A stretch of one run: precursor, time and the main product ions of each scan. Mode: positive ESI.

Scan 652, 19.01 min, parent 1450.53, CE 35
ms2 = [(1386.51,100),(1432.49,76),(1368.61,44),(1414.62,6),(538.31,6),(1359.62,2),(993.39,2),(653.39,2),(807.35,2)]

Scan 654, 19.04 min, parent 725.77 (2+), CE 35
ms2 = [(610.82,100),(707.83,75),(871.38,67),(538.30,53),(653.29,50),(1057.46,40),(709.18,23),(684.87,21),(780.28,16),(529.24,16),(520.23,13),(378.24,13),(562.09,12),(691.44,12),(1000.57,11),(895.25,10),(1286.31,10),(334.15,9)]

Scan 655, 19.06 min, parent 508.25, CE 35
ms2 = [(491.38,100),(490.54,34),(175.09,32),(474.21,17),(305.19,16),(473.22,12),(334.16,11),(205.03,9),(456.38,8),(472.25,7),(344.14,6),(326.20,6),(269.12,5),(226.03,5),(489.70,4),(361.24,4),(412.28,4),(448.27,3)]

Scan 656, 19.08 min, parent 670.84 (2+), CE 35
ms2 = [(1125.64,100),(925.60,41),(661.85,39),(1054.53,35),(725.46,31),(854.46,29),(652.42,25),(525.30,23),(1107.56,21),(816.49,15),(653.42,14),(616.37,13),(979.52,12),(627.38,11),(1126.81,11),(216.10,11),(638.41,11),(662.46,9)]

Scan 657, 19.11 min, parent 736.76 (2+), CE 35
ms2 = [(704.87,100),(696.04,80),(727.98,45),(705.54,26),(538.24,22),(718.68,22),(935.40,13),(871.36,10),(672.56,9),(719.42,7),(917.33,6),(640.46,5),(536.22,4),(590.03,4),(686.95,4),(621.81,4),(682.52,3),(726.79,3)]

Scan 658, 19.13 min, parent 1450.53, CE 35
ms2 = [(1386.58,100),(1432.62,65),(1368.52,48),(1431.90,6),(538.29,6),(1414.73,4),(1321.58,3),(1257.53,2),(807.48,2),(871.47,2)]

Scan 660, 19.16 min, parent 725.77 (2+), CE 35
ms2 = [(610.74,100),(707.82,66),(871.41,64),(538.25,49),(653.31,47),(1057.40,40),(709.21,23),(529.31,21),(684.91,20),(780.20,16),(562.12,11),(698.85,11),(1000.39,11),(693.83,10),(539.29,10),(601.90,9),(378.15,9),(520.27,9)]

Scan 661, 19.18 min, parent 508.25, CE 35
ms2 = [(491.28,100),(175.17,34),(490.42,34),(305.19,17),(474.30,17),(473.34,13),(456.25,8),(334.22,8),(205.21,7),(344.14,6),(472.27,6),(226.06,5),(269.08,5),(326.20,5),(455.30,4),(287.09,3),(361.30,3),(412.22,3)]

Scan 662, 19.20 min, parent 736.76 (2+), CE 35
ms2 = [(705.01,100),(696.02,57),(727.96,29),(718.72,16),(538.28,16),(935.40,10),(871.39,8),(719.44,7),(727.09,5),(917.37,5),(672.33,5),(622.02,4),(536.26,4),(590.06,3),(717.80,3),(1326.47,3),(682.45,3),(640.32,3)]

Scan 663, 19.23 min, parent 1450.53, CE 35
ms2 = [(1386.58,100),(1432.51,73),(1368.52,46),(538.26,7),(1414.45,6),(993.49,3),(1295.60,2),(1321.52,2),(871.43,2)]

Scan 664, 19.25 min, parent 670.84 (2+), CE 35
ms2 = [(1125.65,100),(661.74,62),(652.30,58),(925.49,47),(1054.59,37),(725.43,31),(854.41,28),(525.39,23),(653.30,22),(574.21,19),(1107.57,16),(627.43,15),(662.62,14),(616.38,13),(638.27,12),(979.45,11),(816.45,10),(216.06,9)]

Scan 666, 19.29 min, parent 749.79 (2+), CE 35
ms2 = [(1138.49,100),(731.16,90),(1237.52,74),(823.39,68),(1067.42,57),(732.19,51),(736.30,41),(536.22,40),(952.44,35),(665.30,31),(727.21,27),(718.09,25),(716.74,20),(739.84,17),(963.37,15),(658.19,15),(262.05,14),(547.20,14)]

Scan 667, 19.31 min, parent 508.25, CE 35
ms2 = [(491.31,100),(175.09,29),(490.26,27),(474.24,16),(305.17,14),(473.28,11),(205.00,9),(456.25,8),(334.29,8),(344.15,5),(326.10,5),(269.12,4),(472.20,4),(226.04,4),(287.18,4),(304.31,4),(448.20,3),(500.02,3)]

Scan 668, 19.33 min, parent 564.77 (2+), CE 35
ms2 = [(513.34,100),(628.37,89),(547.14,38),(814.41,28),(483.10,27),(598.16,22),(555.74,19),(246.24,18),(885.54,16),(757.46,12),(616.29,12),(865.33,12),(354.07,11),(546.26,10),(443.25,10),(297.11,9),(471.21,8),(258.01,7)]

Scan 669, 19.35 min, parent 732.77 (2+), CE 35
ms2 = [(617.71,100),(715.06,95),(885.39,66),(667.31,52),(552.44,40),(1071.42,32),(709.27,31),(716.38,30),(714.28,26),(536.16,24),(780.19,22),(691.88,19),(700.88,15),(1014.45,14),(605.37,12),(895.27,12),(608.92,12),(698.35,11)]

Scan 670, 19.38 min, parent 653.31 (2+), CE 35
ms2 = [(644.44,100),(538.24,17),(635.30,17),(599.30,9),(636.24,7),(634.11,7),(727.46,7),(588.77,6),(1016.65,4),(479.38,4),(344.98,3),(1159.49,3),(1141.44,3),(539.23,3),(525.35,3),(562.31,3),(415.97,3),(521.37,3)]

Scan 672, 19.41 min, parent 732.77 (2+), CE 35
ms2 = [(617.81,100),(715.02,67),(885.36,65),(667.35,45),(552.23,39),(1071.46,34),(691.56,30),(709.16,23),(714.38,22),(536.20,22),(780.30,15),(716.43,14),(1014.35,12),(895.24,11),(562.04,11),(700.81,10),(392.29,10),(1300.35,9)]

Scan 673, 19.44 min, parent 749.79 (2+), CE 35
ms2 = [(1138.57,100),(731.09,88),(1237.52,75),(823.40,68),(732.26,67),(1067.41,61),(952.40,42),(736.35,39),(536.42,36),(665.33,36),(657.38,31),(963.38,21),(684.87,20),(676.35,20),(1070.54,20),(739.78,18),(716.96,18),(658.26,18)]

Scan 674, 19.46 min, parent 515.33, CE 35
ms2 = [(498.37,100),(481.31,57),(257.14,54),(175.04,47),(497.39,43),(242.09,38),(480.34,37),(274.21,19),(341.26,17),(385.30,15),(496.52,15),(225.15,12),(367.20,11),(368.32,10),(271.28,7),(158.07,7),(382.25,7),(463.40,7)]

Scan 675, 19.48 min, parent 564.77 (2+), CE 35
ms2 = [(513.38,100),(628.42,94),(547.14,40),(814.48,26),(556.03,25),(483.12,24),(598.19,23),(246.13,17),(885.48,14),(555.23,14),(865.20,13),(757.43,13),(354.23,13),(616.21,12),(546.27,12),(297.11,10),(450.35,10),(443.41,9)]

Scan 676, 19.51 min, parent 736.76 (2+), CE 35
ms2 = [(705.04,100),(695.84,44),(727.78,30),(696.45,21),(718.88,20),(538.38,15),(935.46,10),(728.57,8),(719.51,8),(672.45,8),(718.19,8),(622.09,6),(871.39,6),(706.14,6),(917.29,6),(640.38,5),(1326.35,4),(691.41,4)]

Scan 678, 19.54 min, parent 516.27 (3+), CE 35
ms2 = [(653.61,100),(644.62,48),(717.48,20),(478.82,19),(599.35,14),(589.09,13),(701.11,12),(498.43,9),(718.10,8),(481.90,6),(473.07,6),(257.14,5),(820.36,5),(242.15,5),(504.81,4),(480.23,4),(499.37,4),(636.29,4)]

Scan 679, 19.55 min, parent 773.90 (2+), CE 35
ms2 = [(701.07,100),(653.59,89),(948.48,83),(644.55,83),(599.48,77),(709.84,72),(1271.72,56),(717.64,52),(1305.67,51),(1176.64,46),(727.48,45),(1158.61,44),(728.66,44),(820.38,39),(710.53,29),(1159.62,28),(756.45,25),(581.43,25)]

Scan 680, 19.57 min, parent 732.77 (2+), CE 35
ms2 = [(617.78,100),(715.07,83),(885.48,54),(667.36,47),(552.35,38),(716.40,30),(1071.55,28),(714.24,25),(536.22,25),(691.66,23),(709.22,21),(780.32,16),(895.46,12),(722.96,11),(705.72,11),(701.14,11),(1014.39,11),(683.14,10)]

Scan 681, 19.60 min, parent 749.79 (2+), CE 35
ms2 = [(731.17,100),(1138.50,89),(1237.52,78),(1067.45,75),(732.29,60),(823.45,60),(536.35,39),(952.51,37),(665.32,36),(736.41,32),(676.18,25),(684.99,23),(718.11,21),(657.42,20),(262.07,19),(739.93,19),(717.11,18),(361.16,16)]

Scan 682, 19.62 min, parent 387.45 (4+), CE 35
ms2 = [(478.87,100),(377.80,21),(473.14,21),(579.84,7),(580.57,5),(300.35,5),(508.90,5),(415.44,4),(129.01,4),(636.58,4),(258.08,4),(509.50,4),(419.81,3),(644.51,3),(599.39,3),(371.61,3),(467.24,3),(429.82,3)]

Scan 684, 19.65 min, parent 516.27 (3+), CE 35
ms2 = [(653.62,100),(644.61,49),(478.84,20),(717.46,19),(599.41,15),(589.05,14),(701.12,11),(718.06,10),(498.37,10),(481.59,9),(473.09,7),(242.09,6),(820.34,6),(710.20,6),(257.03,6),(580.04,4),(636.56,4),(692.12,4)]

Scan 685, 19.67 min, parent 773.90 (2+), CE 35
ms2 = [(653.53,100),(948.46,94),(700.88,92),(644.56,82),(599.46,78),(709.93,77),(1271.73,74),(727.54,67),(1305.69,52),(717.63,52),(1176.66,50),(1158.58,46),(820.42,45),(728.49,42),(905.56,36),(755.58,34),(581.52,32),(1159.56,32)]

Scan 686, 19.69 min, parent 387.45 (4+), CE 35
ms2 = [(478.88,100),(473.15,23),(377.73,19),(579.84,7),(508.93,7),(580.55,6),(419.91,5),(466.87,5),(509.63,5),(378.63,5),(129.04,5),(258.10,4),(415.52,4),(300.23,4),(430.09,4),(636.69,4),(369.08,3),(644.60,3)]

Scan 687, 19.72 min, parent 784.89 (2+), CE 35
ms2 = [(720.87,100),(712.11,80),(739.56,32),(776.14,32),(766.62,31),(721.57,24),(655.59,23),(918.52,23),(904.43,19),(647.56,18),(664.40,15),(970.55,15),(767.54,15),(730.30,14),(1181.65,13),(621.48,12),(1198.64,12),(842.35,12)]

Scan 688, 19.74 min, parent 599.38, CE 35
ms2 = [(581.35,100),(453.30,87),(389.31,57),(471.34,34),(324.26,33),(211.10,26),(590.03,22),(258.23,19),(425.28,19),(276.20,18),(589.28,14),(502.47,13),(484.26,13),(240.15,11),(582.44,11),(590.90,10),(563.20,9),(580.24,9)]

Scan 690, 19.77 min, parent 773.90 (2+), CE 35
ms2 = [(701.05,100),(948.46,90),(599.41,77),(653.50,77),(709.76,71),(728.63,64),(644.38,63),(1271.72,56),(905.55,52),(756.27,49),(1305.56,49),(727.58,45),(1158.59,41),(717.45,41),(1176.60,41),(820.38,36),(755.30,35),(710.48,33)]

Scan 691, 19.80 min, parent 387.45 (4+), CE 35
ms2 = [(478.89,100),(473.17,22),(377.70,19),(579.87,6),(580.54,6),(508.95,6),(300.37,5),(378.69,5),(129.06,5),(258.09,5),(369.15,4),(415.59,4),(636.61,3),(467.08,3),(430.18,3),(509.59,3),(419.75,3),(644.63,3)]

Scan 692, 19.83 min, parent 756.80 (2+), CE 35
ms2 = [(738.77,100),(1152.47,63),(737.92,63),(1251.58,50),(837.41,46),(1081.52,43),(723.79,39),(725.15,38),(746.73,36),(714.93,32),(739.58,32),(747.47,30),(734.16,26),(966.41,26),(679.28,23),(536.26,21),(691.72,20),(513.46,19)]

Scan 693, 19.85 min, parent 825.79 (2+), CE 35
ms2 = [(808.16,100),(1138.50,88),(1067.37,76),(807.15,72),(1237.57,61),(513.20,48),(536.28,44),(736.40,34),(665.22,30),(752.55,27),(699.08,27),(952.41,27),(780.50,26),(806.28,23),(732.74,21),(771.46,21),(1115.32,19),(1097.32,17)]

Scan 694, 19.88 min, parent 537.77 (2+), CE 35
ms2 = [(519.30,100),(742.43,64),(423.89,61),(871.49,44),(520.30,36),(315.19,30),(477.43,27),(381.25,18),(333.13,17),(529.12,17),(414.90,17),(743.41,13),(521.21,13),(872.60,13),(204.06,12),(514.47,11),(478.40,10),(481.56,9)]

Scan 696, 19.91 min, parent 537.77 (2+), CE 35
ms2 = [(519.38,100),(742.45,64),(520.34,46),(871.45,45),(423.77,44),(315.15,31),(477.40,30),(381.27,22),(204.11,18),(414.96,18),(481.41,17),(333.16,16),(743.52,15),(528.86,13),(872.49,12),(424.42,12),(521.38,12),(478.34,9)]

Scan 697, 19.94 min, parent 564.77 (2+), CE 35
ms2 = [(513.40,100),(628.38,87),(555.73,38),(546.63,34),(547.42,33),(814.47,29),(483.24,26),(246.11,20),(598.24,17),(865.39,16),(885.56,15),(616.35,13),(471.12,13),(450.23,12),(757.57,11),(556.47,11),(297.24,11),(443.26,10)]

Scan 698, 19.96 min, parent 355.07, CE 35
ms2 = [(267.00,100),(285.00,13),(337.19,8),(339.14,4),(338.31,4),(336.26,3),(345.55,2),(284.30,2)]

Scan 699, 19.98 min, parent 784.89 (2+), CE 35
ms2 = [(720.81,100),(712.21,88),(767.16,54),(739.80,42),(766.16,34),(721.51,33),(776.13,33),(761.99,25),(918.52,25),(730.31,24),(774.94,22),(664.23,20),(904.54,20),(1181.58,19),(647.55,18),(738.91,16),(753.33,14),(710.99,14)]

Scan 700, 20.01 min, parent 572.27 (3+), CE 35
ms2 = [(560.62,100),(729.76,44),(486.78,20),(554.50,15),(776.23,9),(553.56,9),(785.23,8),(563.10,7),(562.16,7),(523.88,6),(707.71,6),(480.74,6),(555.42,5),(672.53,5),(559.90,4),(616.43,4),(525.43,4),(416.87,4)]

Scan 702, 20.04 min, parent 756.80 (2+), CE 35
ms2 = [(738.62,100),(1152.48,98),(1251.51,81),(1081.46,67),(823.43,59),(746.98,58),(966.44,50),(739.43,50),(737.77,43),(736.35,38),(536.33,38),(630.54,33),(837.36,32),(665.40,29),(715.03,27),(726.01,24),(724.65,23),(361.15,22)]

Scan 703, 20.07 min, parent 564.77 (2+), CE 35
ms2 = [(513.40,100),(628.42,83),(547.15,67),(555.63,43),(814.50,28),(598.16,26),(483.13,23),(546.28,21),(246.16,18),(885.54,14),(450.43,14),(354.09,13),(757.47,13),(616.22,13),(554.75,12),(297.02,11),(471.20,10),(449.56,9)]

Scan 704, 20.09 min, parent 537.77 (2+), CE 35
ms2 = [(519.33,100),(423.86,64),(742.46,54),(520.32,42),(871.51,42),(477.38,28),(315.19,27),(414.88,19),(333.16,18),(381.26,16),(204.12,16),(528.78,15),(743.57,14),(521.27,13),(527.93,11),(481.44,11),(872.64,10),(514.30,10)]

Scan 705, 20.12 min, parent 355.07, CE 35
ms2 = [(266.98,100),(284.97,13),(337.14,7),(339.05,4),(336.35,3),(338.06,3)]

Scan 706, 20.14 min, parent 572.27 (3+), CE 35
ms2 = [(560.94,100),(729.67,73),(560.32,62),(486.90,35),(554.32,22),(555.29,19),(776.20,13),(563.49,12),(562.68,9),(730.56,8),(707.43,7),(785.36,7),(480.88,7),(459.05,7),(721.19,6),(433.52,6),(672.37,6),(523.42,5)]

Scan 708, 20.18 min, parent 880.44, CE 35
ms2 = [(680.49,100),(862.40,54),(548.20,50),(647.28,48),(348.13,37),(602.29,34),(333.24,30),(530.28,24),(558.15,22),(629.30,21),(617.29,21),(459.11,20),(533.40,20),(419.12,19),(447.15,19),(619.22,19),(716.42,17),(734.46,16)]

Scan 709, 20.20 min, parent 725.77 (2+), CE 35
ms2 = [(610.82,100),(871.31,64),(707.73,64),(538.23,48),(653.29,44),(1057.42,35),(707.09,22),(709.31,22),(708.39,20),(529.26,20),(698.80,17),(684.87,16),(780.35,16),(562.11,13),(378.34,13),(691.26,12),(690.20,10),(693.89,10)]

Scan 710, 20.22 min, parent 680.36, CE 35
ms2 = [(348.10,100),(662.44,77),(333.20,68),(447.13,54),(234.13,44),(419.18,38),(462.29,36),(219.14,34),(417.05,33),(516.17,27),(444.22,26),(435.14,25),(534.32,23),(533.50,18),(645.34,16),(300.09,14),(489.35,13),(506.23,10)]

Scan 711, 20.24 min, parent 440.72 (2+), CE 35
ms2 = [(680.38,100),(200.96,23),(533.35,13),(431.76,11),(173.00,9),(462.39,3),(340.79,3),(155.04,3),(422.62,3),(348.03,3),(681.40,2),(333.17,2)]

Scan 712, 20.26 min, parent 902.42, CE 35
ms2 = [(774.38,100),(574.30,19),(702.44,18),(884.53,15),(570.27,8),(756.42,8),(669.28,4),(866.41,3),(641.35,3),(883.76,2)]

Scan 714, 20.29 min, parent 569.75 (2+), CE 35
ms2 = [(560.96,100),(818.55,48),(588.45,28),(552.24,19),(717.45,18),(388.27,18),(515.36,17),(320.99,16),(401.01,13),(289.15,13),(516.00,12),(819.54,11),(800.52,9),(501.31,8),(551.21,8),(506.98,8),(422.21,7),(533.15,5)]

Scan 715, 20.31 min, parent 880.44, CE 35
ms2 = [(680.42,100),(548.18,50),(862.50,48),(647.26,47),(348.12,38),(602.28,31),(530.23,28),(333.24,27),(558.20,25),(447.23,20),(629.45,19),(617.27,18),(533.37,18),(734.30,18),(419.19,16),(619.43,16),(716.42,15),(459.16,15)]

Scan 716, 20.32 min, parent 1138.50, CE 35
ms2 = [(1121.58,100),(1120.68,48),(1047.54,25),(588.44,20),(1104.60,9),(1103.62,9),(1094.57,7),(1030.52,4),(1029.54,3),(818.47,3),(1012.60,3),(1077.59,2),(978.58,2),(1108.61,2)]

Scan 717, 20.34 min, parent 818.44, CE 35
ms2 = [(588.45,100),(774.51,51),(801.51,42),(800.57,23),(571.45,8),(799.80,7),(783.47,6),(570.38,5),(413.10,5),(757.54,5),(756.59,4),(784.51,4),(300.12,4),(739.50,3),(371.24,3),(501.38,3),(272.19,2),(788.52,2)]

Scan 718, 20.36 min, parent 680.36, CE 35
ms2 = [(348.11,100),(662.45,80),(333.19,76),(447.13,54),(419.18,43),(219.04,42),(234.14,41),(462.28,40),(417.02,36),(444.25,30),(534.25,29),(516.16,24),(435.14,22),(645.45,20),(300.14,17),(533.46,17),(661.53,15),(489.20,14)]

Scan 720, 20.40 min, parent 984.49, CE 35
ms2 = [(966.48,100),(673.23,78),(802.34,66),(820.36,59),(591.42,58),(940.61,57),(691.34,51),(655.32,33),(720.43,31),(922.50,26),(560.18,24),(542.16,23),(490.33,22),(784.35,20),(578.17,20),(948.46,20),(389.27,19),(376.18,18)]

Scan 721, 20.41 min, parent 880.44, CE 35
ms2 = [(680.43,100),(548.23,48),(647.29,47),(862.54,41),(348.15,35),(333.21,26),(530.19,25),(419.15,21),(602.49,21),(629.28,21),(617.25,20),(447.22,19),(558.25,19),(462.25,16),(459.08,16),(533.36,16),(716.30,15),(619.48,14)]

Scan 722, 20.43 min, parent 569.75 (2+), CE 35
ms2 = [(560.80,100),(818.51,64),(588.43,34),(552.13,26),(561.41,25),(717.50,24),(388.28,22),(515.29,21),(321.02,19),(289.16,18),(515.94,18),(819.64,15),(400.75,14),(501.33,12),(800.56,10),(551.18,10),(507.04,9),(422.14,7)]

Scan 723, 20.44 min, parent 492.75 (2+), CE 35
ms2 = [(720.41,100),(237.12,41),(265.15,18),(483.81,18),(591.40,16),(702.40,6),(475.02,4),(721.53,4),(394.14,3),(883.56,2),(264.53,2)]

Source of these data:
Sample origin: Homo sapiens
MS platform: Thermo LTQ XL
Preparation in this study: Sweat pooled, frozen, lyophilized; SDS-PAGE in 2 gels (175 ug peptides or 2 ug protein), slices excised, in-gel digested, reversed-phase nanoLC-MS/MS (Easy-Spray PepMap) on LTQ XL.
Method: gel loaded with 2ug_Protein
Treatment: exercise on treadmill
Material: sweat
Fraction: gel slice C
Sample: chromatography: Reversed phase; Easy-Spray PepMap 50µm x 150µm, 100Å, 2µm
Data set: The in-gel proteomic characterization of exercise-induced sweat - (part III)
